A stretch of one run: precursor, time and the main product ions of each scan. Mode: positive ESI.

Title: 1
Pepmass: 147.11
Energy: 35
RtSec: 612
Ion m/z	RelativeIntensity
129.223	16
129.992	100

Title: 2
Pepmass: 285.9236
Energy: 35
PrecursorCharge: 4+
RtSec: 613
Ion m/z	RelativeIntensity
234.673	24
251.322	60
254.035	48
270.271	25
277.404	100
311.874	65
326.472	72
332.459	31
338.288	39
338.892	38

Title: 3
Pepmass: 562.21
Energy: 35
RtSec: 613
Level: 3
Ion m/z	RelativeIntensity
364.315	100
365.280	14
480.302	33
489.106	37
497.963	11
519.366	9
525.474	17
544.961	30
553.238	38
553.914	27

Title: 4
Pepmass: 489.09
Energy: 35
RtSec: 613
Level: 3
Ion m/z	RelativeIntensity
231.170	100
232.084	12
382.335	6
459.448	5
480.233	52
481.122	11

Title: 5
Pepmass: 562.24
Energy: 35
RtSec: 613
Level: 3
Ion m/z	RelativeIntensity
284.106	17
364.303	100
365.318	34
479.908	31
480.618	20
488.885	61
498.362	28
525.501	15
553.363	52
554.136	34

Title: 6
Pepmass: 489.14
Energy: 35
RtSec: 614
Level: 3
Ion m/z	RelativeIntensity
231.085	100
232.198	13
459.415	11
480.061	42
480.900	15

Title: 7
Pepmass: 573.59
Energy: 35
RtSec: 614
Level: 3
Ion m/z	RelativeIntensity
364.421	16
376.275	16
491.303	25
499.865	48
500.521	48
509.214	32
543.662	18
564.384	100
565.045	57
565.687	11

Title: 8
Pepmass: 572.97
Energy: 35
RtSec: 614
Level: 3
Ion m/z	RelativeIntensity
347.251	8
364.274	12
376.210	10
486.265	21
491.301	21
500.129	98
509.160	26
543.447	7
564.676	100
565.553	9

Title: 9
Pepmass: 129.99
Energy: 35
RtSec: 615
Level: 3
Ion m/z	RelativeIntensity
83.917	100

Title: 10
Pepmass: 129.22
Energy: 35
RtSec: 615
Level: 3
Ion m/z	RelativeIntensity
83.949	100
100.999	16

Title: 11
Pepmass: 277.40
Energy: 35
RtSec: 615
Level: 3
Ion m/z	RelativeIntensity
234.584	5
251.229	12
260.259	5
266.027	10
270.369	100

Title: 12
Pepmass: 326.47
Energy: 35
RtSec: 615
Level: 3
Ion m/z	RelativeIntensity
210.835	6
229.769	100
231.100	20
251.154	44
251.883	6
254.298	10
298.208	21
298.839	13
302.407	6

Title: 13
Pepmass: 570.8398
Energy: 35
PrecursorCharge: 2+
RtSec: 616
Ion m/z	RelativeIntensity
284.176	13
489.152	89
498.042	23
519.438	12
562.216	100
563.093	20
622.503	11
729.538	10
857.663	49
858.698	22

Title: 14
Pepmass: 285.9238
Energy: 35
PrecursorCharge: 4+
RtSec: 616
Ion m/z	RelativeIntensity
251.301	46
254.109	40
270.414	19
274.923	16
277.447	100
311.871	53
326.522	54
332.440	20
338.341	52
380.438	19

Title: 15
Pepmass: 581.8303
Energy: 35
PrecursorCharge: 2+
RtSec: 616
Ion m/z	RelativeIntensity
495.181	4
500.274	20
509.121	29
518.140	4
552.366	4
564.667	11
573.302	100
574.155	24
909.627	5
1006.613	7

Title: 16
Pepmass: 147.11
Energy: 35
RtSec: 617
Ion m/z	RelativeIntensity
129.111	11
129.977	100

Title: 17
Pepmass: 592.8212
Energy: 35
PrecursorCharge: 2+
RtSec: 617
Ion m/z	RelativeIntensity
511.306	7
514.887	5
520.013	16
563.279	10
576.124	8
584.059	41
584.678	100

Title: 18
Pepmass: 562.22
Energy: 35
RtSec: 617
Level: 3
Ion m/z	RelativeIntensity
284.233	22
364.394	100
365.336	15
480.184	52
481.049	11
488.987	73
493.767	10
498.132	28
544.192	12
553.542	89

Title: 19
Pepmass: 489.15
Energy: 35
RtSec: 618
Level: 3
Ion m/z	RelativeIntensity
231.103	100
232.207	15
459.499	6
480.242	49
480.954	10

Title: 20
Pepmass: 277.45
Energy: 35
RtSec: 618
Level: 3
Ion m/z	RelativeIntensity
251.205	18
260.344	4
262.003	5
270.303	100

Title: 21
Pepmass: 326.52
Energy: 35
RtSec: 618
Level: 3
Ion m/z	RelativeIntensity
229.719	70
230.499	6
231.206	5
246.356	10
251.281	100
252.390	10
253.593	8
254.276	17
260.283	19
298.462	41

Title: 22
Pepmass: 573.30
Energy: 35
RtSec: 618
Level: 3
Ion m/z	RelativeIntensity
364.353	12
478.238	11
491.264	20
492.076	11
500.150	73
500.969	12
509.282	25
543.394	11
564.686	100
565.452	18

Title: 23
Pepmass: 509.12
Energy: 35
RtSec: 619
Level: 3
Ion m/z	RelativeIntensity
385.029	5
441.017	4
479.227	6
486.920	10
491.627	7
495.002	5
500.146	100
501.013	30

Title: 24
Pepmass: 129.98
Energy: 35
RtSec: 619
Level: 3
Ion m/z	RelativeIntensity
83.890	100

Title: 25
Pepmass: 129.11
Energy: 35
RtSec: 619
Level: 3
Ion m/z	RelativeIntensity
83.906	100
100.930	15
110.875	5

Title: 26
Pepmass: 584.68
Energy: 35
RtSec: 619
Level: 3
Ion m/z	RelativeIntensity
502.391	11
506.135	6
511.379	48
512.035	12
520.169	23
554.020	9
562.675	13
563.478	5
575.683	100
576.575	7

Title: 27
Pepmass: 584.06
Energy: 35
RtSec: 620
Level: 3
Ion m/z	RelativeIntensity
489.347	7
497.708	7
502.643	18
511.534	63
515.047	10
520.155	32
554.139	11
562.919	7
575.649	100
576.455	8

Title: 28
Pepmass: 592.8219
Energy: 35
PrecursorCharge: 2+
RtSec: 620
Ion m/z	RelativeIntensity
511.316	4
514.990	7
520.074	12
563.246	12
571.815	5
575.334	4
576.155	9
584.322	100
585.003	34

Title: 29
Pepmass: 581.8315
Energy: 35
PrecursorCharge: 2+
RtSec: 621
Ion m/z	RelativeIntensity
494.933	4
500.208	19
509.089	29
552.449	6
564.685	8
573.279	100
574.031	11
909.595	5
1006.664	8

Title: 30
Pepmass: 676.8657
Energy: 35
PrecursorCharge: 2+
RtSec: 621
Ion m/z	RelativeIntensity
507.269	7
508.390	18
509.361	4
527.385	4
530.331	8
603.947	100
925.282	5

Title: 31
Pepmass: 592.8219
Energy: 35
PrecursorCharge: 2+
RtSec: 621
Ion m/z	RelativeIntensity
511.329	8
511.996	4
520.115	13
563.278	8
575.681	8
584.355	100
585.102	44

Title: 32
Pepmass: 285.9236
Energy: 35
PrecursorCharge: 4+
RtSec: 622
Ion m/z	RelativeIntensity
234.650	33
251.192	47
254.016	36
260.259	16
270.373	16
277.419	100
311.756	46
326.461	66
332.338	16
338.387	48

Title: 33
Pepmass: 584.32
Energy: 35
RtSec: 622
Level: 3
Ion m/z	RelativeIntensity
489.607	10
502.534	11
511.328	61
511.954	20
520.035	29
554.078	9
562.006	9
563.115	14
575.689	100
576.490	10

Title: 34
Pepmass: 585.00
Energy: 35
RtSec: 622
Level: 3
Ion m/z	RelativeIntensity
502.710	23
506.292	9
511.606	97
515.594	9
520.346	30
562.892	14
563.542	6
567.278	10
575.369	37
575.990	100

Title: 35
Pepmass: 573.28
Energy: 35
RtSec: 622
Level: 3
Ion m/z	RelativeIntensity
347.304	5
486.614	8
491.219	17
500.171	73
501.034	9
509.168	18
543.586	6
550.835	6
564.732	100
565.588	8

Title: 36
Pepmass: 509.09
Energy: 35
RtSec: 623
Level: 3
Ion m/z	RelativeIntensity
432.278	5
479.704	16
486.398	6
495.017	5
500.089	100
500.894	7

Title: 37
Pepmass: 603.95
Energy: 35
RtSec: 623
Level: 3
Ion m/z	RelativeIntensity
498.753	10
513.181	6
526.052	42
527.407	6
530.995	21
540.174	13
574.119	32
578.660	6
583.046	100
595.129	100

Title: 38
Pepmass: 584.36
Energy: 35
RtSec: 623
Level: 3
Ion m/z	RelativeIntensity
489.574	9
502.595	13
511.497	66
520.163	37
521.052	6
553.669	6
563.100	25
567.122	6
575.692	100
576.449	17

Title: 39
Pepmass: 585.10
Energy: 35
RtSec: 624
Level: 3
Ion m/z	RelativeIntensity
497.738	9
502.543	12
507.033	9
511.415	45
512.088	23
515.086	13
520.181	12
563.118	20
575.697	100
576.471	34

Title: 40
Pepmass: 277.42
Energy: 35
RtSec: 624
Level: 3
Ion m/z	RelativeIntensity
238.728	6
251.388	19
256.440	5
260.364	4
266.157	10
270.366	100

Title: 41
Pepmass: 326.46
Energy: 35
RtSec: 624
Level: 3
Ion m/z	RelativeIntensity
229.921	100
231.260	27
251.428	27
252.262	4
254.236	10
289.294	9
298.226	22
309.404	8

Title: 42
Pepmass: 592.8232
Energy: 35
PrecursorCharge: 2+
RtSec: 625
Ion m/z	RelativeIntensity
511.622	8
515.088	6
520.087	16
563.333	10
572.245	6
575.772	9
583.961	22
584.608	100

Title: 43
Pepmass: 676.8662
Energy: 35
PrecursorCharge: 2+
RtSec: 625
Ion m/z	RelativeIntensity
508.385	16
509.405	5
530.251	10
541.159	16
603.934	100
608.155	11
609.125	11
630.352	4
652.961	6
925.031	6

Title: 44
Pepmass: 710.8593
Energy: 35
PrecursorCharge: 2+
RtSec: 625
Ion m/z	RelativeIntensity
564.005	18
574.125	100
575.195	87
637.223	63
637.970	29
642.318	37
643.268	41
664.345	24
687.798	18
993.364	18

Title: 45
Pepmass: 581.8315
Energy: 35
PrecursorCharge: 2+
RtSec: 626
Ion m/z	RelativeIntensity
500.120	20
509.080	34
513.287	18
518.174	6
552.418	6
565.184	8
573.254	100
573.978	21
909.677	6
1006.661	9

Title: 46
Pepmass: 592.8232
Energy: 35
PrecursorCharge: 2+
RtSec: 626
Ion m/z	RelativeIntensity
511.571	10
515.081	7
520.201	14
562.794	4
563.607	12
572.102	5
575.734	10
576.658	4
584.369	100
585.099	51

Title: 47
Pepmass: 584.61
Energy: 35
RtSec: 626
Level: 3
Ion m/z	RelativeIntensity
502.541	11
511.354	49
512.012	22
515.100	6
520.134	25
521.060	6
553.954	7
562.771	18
575.619	100
576.535	12

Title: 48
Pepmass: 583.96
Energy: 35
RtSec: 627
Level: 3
Ion m/z	RelativeIntensity
489.621	10
497.634	6
502.643	16
506.021	9
511.468	79
520.123	22
562.706	18
567.074	8
575.657	100
576.561	13

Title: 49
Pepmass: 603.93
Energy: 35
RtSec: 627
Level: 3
Ion m/z	RelativeIntensity
449.290	18
477.482	44
482.469	16
520.022	17
525.947	97
531.045	22
574.355	39
582.982	80
586.758	25
595.055	100

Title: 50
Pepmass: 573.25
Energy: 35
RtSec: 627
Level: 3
Ion m/z	RelativeIntensity
364.354	9
486.328	23
487.925	6
491.459	18
500.147	59
501.046	11
508.995	20
543.777	10
564.699	100
565.559	7

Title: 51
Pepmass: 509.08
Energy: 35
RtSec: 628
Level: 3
Ion m/z	RelativeIntensity
396.251	5
432.552	5
470.478	8
479.670	8
487.061	12
495.008	9
500.070	100
501.011	14

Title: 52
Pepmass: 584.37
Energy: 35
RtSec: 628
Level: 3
Ion m/z	RelativeIntensity
489.409	11
497.617	9
502.344	18
503.049	11
511.495	100
515.230	10
520.098	42
562.897	11
575.383	47
576.028	84

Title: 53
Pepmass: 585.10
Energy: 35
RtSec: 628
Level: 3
Ion m/z	RelativeIntensity
502.540	18
511.592	97
514.847	12
515.611	11
520.216	37
562.460	11
563.162	23
575.505	65
576.136	100
577.097	10

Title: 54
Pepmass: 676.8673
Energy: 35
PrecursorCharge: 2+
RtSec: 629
Ion m/z	RelativeIntensity
427.159	32
508.215	40
540.045	95
541.090	100
603.939	97
608.037	53
609.008	90
630.770	32
925.221	32
1024.807	47

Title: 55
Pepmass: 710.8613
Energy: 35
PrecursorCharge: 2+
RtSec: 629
Ion m/z	RelativeIntensity
574.188	99
575.073	100
626.158	37
636.904	23
637.534	71
642.354	48
643.314	53
664.080	26
888.876	24
1092.811	18

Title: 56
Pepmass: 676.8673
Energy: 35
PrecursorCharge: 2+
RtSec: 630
Ion m/z	RelativeIntensity
541.031	13
603.978	100
608.932	9

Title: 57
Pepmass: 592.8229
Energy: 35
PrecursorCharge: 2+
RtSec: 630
Ion m/z	RelativeIntensity
511.299	6
515.136	6
520.114	14
563.528	10
575.792	9
584.371	100
585.110	46

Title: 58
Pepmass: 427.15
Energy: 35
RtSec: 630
Ion m/z	RelativeIntensity
359.180	100

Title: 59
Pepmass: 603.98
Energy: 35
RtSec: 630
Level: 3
Ion m/z	RelativeIntensity
328.080	7
443.731	10
524.072	10
525.864	32
530.846	13
569.264	5
582.924	59
595.108	100

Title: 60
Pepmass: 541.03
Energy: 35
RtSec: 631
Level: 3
Ion m/z	RelativeIntensity
405.093	35
473.157	100
514.114	4

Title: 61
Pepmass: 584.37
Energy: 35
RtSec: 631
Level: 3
Ion m/z	RelativeIntensity
489.348	4
502.378	9
505.989	5
511.630	64
512.526	7
520.260	27
562.282	5
563.158	14
575.679	100
576.509	9

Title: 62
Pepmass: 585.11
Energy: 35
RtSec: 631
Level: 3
Ion m/z	RelativeIntensity
490.062	6
502.636	17
506.393	11
511.569	100
514.954	16
520.266	24
521.101	9
563.211	24
575.746	98
576.567	28

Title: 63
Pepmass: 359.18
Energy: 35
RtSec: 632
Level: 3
Ion m/z	RelativeIntensity
191.056	100

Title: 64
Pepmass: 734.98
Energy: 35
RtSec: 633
Ion m/z	RelativeIntensity
327.009	8
462.885	28
530.896	52
598.858	100
666.873	46

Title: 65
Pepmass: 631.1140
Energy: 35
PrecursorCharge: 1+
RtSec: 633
Ion m/z	RelativeIntensity
359.229	4
427.245	62
495.054	75
562.984	100

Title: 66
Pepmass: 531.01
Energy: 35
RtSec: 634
Ion m/z	RelativeIntensity
326.999	28
394.971	43
462.856	100

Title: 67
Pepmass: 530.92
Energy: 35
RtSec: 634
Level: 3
Ion m/z	RelativeIntensity
326.992	36
394.887	43
462.910	100

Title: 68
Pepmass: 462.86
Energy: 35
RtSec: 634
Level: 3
Ion m/z	RelativeIntensity
327.014	100
394.943	5

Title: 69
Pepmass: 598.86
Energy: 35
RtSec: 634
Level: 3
Ion m/z	RelativeIntensity
327.074	18
462.939	94
530.916	100

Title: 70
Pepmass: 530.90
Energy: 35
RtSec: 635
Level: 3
Ion m/z	RelativeIntensity
327.073	31
394.936	51
462.959	100

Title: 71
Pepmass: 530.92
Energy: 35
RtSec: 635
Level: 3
Ion m/z	RelativeIntensity
327.075	29
394.920	45
462.858	100

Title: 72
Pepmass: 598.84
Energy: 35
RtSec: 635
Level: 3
Ion m/z	RelativeIntensity
327.055	6
353.149	7
395.065	5
453.101	5
462.887	100
530.291	55
531.013	88
552.518	5

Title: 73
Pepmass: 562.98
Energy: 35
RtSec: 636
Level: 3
Ion m/z	RelativeIntensity
427.145	100
495.030	7

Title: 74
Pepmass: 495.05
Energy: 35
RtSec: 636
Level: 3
Ion m/z	RelativeIntensity
359.170	12
427.179	100

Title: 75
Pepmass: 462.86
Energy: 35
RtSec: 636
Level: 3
Ion m/z	RelativeIntensity
327.013	100

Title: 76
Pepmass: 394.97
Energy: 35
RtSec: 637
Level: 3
Ion m/z	RelativeIntensity
327.014	100

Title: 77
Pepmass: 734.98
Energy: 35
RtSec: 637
Ion m/z	RelativeIntensity
326.951	4
462.899	24
530.895	44
598.818	100
666.835	35

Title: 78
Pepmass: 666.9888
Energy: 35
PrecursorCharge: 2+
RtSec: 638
Ion m/z	RelativeIntensity
462.857	10
530.871	100
598.797	8

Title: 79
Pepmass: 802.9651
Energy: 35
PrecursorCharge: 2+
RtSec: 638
Ion m/z	RelativeIntensity
462.869	6
530.945	73
598.917	13
666.870	100
734.819	39
1278.545	5

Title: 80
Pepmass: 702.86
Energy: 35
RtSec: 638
Ion m/z	RelativeIntensity
362.795	5
430.904	53
498.798	15
566.749	100
634.712	40

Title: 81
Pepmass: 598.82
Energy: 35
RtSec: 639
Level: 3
Ion m/z	RelativeIntensity
326.977	20
462.840	92
530.939	100

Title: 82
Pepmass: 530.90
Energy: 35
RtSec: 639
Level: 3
Ion m/z	RelativeIntensity
327.074	34
394.988	44
462.879	100

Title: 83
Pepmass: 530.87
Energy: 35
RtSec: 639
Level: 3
Ion m/z	RelativeIntensity
326.968	29
394.893	41
462.852	100

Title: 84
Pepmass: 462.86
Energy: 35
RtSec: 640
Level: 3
Ion m/z	RelativeIntensity
327.034	100
394.852	4

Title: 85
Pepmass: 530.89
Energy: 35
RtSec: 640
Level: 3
Ion m/z	RelativeIntensity
327.078	36
394.989	43
462.875	100

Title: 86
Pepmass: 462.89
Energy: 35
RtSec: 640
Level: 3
Ion m/z	RelativeIntensity
327.008	100
394.940	4

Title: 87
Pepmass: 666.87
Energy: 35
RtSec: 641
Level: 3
Ion m/z	RelativeIntensity
463.104	10
530.856	100

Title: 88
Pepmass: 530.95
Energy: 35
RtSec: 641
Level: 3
Ion m/z	RelativeIntensity
327.013	27
394.941	47
462.942	100

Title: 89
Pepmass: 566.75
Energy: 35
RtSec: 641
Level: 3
Ion m/z	RelativeIntensity
362.796	10
430.804	100
498.800	13

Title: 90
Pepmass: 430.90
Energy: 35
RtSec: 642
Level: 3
Ion m/z	RelativeIntensity
226.998	8
294.807	13
362.753	100

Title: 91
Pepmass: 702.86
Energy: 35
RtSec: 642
Ion m/z	RelativeIntensity
362.739	5
430.811	50
498.783	14
566.770	100
634.701	37

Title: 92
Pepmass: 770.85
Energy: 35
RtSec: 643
Ion m/z	RelativeIntensity
430.916	14
498.816	23
566.764	36
634.215	12
634.876	100
702.650	81
724.216	5

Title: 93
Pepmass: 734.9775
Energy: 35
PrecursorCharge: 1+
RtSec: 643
Ion m/z	RelativeIntensity
327.087	6
462.879	26
530.958	45
598.819	100
666.822	38

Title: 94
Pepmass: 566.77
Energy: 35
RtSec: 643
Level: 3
Ion m/z	RelativeIntensity
362.790	10
430.832	100
498.772	15

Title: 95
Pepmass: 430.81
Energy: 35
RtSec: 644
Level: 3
Ion m/z	RelativeIntensity
226.934	11
294.786	14
362.841	100

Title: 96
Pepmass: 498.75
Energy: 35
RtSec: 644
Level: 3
Ion m/z	RelativeIntensity
226.881	7
362.734	52
430.806	100

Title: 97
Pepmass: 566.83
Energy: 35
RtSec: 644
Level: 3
Ion m/z	RelativeIntensity
362.725	7
430.807	100
498.856	13

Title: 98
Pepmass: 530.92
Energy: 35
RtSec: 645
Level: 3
Ion m/z	RelativeIntensity
327.066	28
394.902	44
462.910	100

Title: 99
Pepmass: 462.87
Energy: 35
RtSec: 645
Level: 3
Ion m/z	RelativeIntensity
191.223	5
326.963	100

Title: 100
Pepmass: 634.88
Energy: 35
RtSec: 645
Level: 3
Ion m/z	RelativeIntensity
362.871	17
430.831	28
498.732	100
566.909	38

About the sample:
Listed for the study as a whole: food metagenome, blank sample
Instrument: LTQ-FT (Thermo Fisher Scientific)
Sample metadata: food: Cheeses (processed); organism: food metagenome
Project: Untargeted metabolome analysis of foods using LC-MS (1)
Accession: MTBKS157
